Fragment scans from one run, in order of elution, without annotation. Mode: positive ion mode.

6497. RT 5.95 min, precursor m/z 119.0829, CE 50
60.076/100
59.073/70
59.069/43
58.065/36
60.071/13

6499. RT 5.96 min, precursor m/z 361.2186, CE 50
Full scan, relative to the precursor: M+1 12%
84.045/100
65.194/42
82.284/41
90.615/39

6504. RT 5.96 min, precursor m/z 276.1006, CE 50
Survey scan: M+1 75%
66.267/100
74.629/98
55.498/95
94.654/93

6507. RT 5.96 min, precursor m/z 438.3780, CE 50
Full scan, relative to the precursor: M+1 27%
330.305/100
84.987/97
70.060/96
220.852/87

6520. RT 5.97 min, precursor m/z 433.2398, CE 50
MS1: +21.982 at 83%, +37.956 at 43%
85.208/100
57.839/95
78.908/84
300.879/81

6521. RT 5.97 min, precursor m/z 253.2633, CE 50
253.264/100
70.408/67
198.086/52
203.475/51
190.135/42

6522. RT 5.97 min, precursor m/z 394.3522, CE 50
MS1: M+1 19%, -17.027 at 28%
336.806/100
95.714/94
258.321/87
52.533/80

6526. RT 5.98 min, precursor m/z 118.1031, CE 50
59.073/100
58.065/47

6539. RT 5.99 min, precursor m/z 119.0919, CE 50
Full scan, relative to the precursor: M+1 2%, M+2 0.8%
119.090/100
60.076/12
59.073/9
59.068/5
58.065/4

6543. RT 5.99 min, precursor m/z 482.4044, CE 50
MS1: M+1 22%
393.094/100
93.336/97
100.609/94
196.771/91
115.614/91
229.560/89
65.463/85
66.062/84
66.449/83
149.354/81

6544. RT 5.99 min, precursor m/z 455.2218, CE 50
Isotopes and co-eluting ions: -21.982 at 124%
140.068/100
361.410/43
148.048/39
343.281/38
355.763/35

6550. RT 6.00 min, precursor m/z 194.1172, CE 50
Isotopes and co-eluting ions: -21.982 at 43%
135.044/100
194.117/62
58.065/38
107.049/23

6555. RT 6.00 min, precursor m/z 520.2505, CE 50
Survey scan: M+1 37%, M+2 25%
57.046/100
95.144/92
129.973/90
66.693/90
91.672/88
180.870/82

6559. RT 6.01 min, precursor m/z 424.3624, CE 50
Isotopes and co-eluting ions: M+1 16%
85.716/100
326.153/97
221.633/94
52.465/92

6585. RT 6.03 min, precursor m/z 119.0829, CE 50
60.076/100
59.073/68
59.068/43
58.065/33

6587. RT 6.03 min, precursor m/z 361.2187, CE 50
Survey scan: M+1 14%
84.044/100
259.055/51
80.904/51

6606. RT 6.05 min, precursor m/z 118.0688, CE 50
59.073/100
58.065/48

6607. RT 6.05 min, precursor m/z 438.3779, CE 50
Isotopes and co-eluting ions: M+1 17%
379.124/100
129.167/98
323.349/94
153.104/93

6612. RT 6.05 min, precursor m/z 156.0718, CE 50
60.056/100
63.017/62
109.064/39
74.096/26
138.049/25
130.063/14
107.065/13
154.108/13

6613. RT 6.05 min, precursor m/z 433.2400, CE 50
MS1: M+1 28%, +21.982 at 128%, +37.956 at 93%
167.335/100
87.209/98
196.336/92
79.015/91
113.523/89
81.808/82
168.467/82
52.990/82

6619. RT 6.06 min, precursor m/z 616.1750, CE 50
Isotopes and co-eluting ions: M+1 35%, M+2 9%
616.176/100
557.162/82
498.149/78
497.142/48
483.125/13
482.118/9
497.056/5
496.135/4
468.103/4
498.056/4

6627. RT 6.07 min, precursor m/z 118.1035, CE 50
59.073/100
58.065/40

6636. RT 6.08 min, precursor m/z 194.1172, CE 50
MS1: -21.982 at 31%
135.044/100
194.117/75
58.065/31
107.049/17

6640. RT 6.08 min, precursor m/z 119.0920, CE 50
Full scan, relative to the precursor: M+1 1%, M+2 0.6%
119.090/100
60.076/12
59.073/9
59.068/5
58.065/4

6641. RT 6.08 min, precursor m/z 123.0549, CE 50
482.360/100
315.069/92
374.088/84
194.885/84

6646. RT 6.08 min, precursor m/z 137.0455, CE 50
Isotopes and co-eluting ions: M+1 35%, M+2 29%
137.046/100
83.025/11
65.440/9
116.202/9
42.245/9

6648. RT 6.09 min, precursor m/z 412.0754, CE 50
214.239/100
230.867/92
87.075/85
68.060/75

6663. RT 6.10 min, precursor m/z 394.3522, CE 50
114.104/100
126.137/99
71.992/98
102.933/92

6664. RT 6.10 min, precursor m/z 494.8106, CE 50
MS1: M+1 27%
286.072/100
205.089/93
374.992/91
397.889/90

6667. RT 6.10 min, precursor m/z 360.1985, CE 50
91.054/100
58.916/46
72.953/41

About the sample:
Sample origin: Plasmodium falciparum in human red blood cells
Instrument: Thermo Orbitrap Exploris 240
Strain: PfD7-GFP
Time: 8 h
Material: red blood cells
Dose: 41 µM
Health: infected
This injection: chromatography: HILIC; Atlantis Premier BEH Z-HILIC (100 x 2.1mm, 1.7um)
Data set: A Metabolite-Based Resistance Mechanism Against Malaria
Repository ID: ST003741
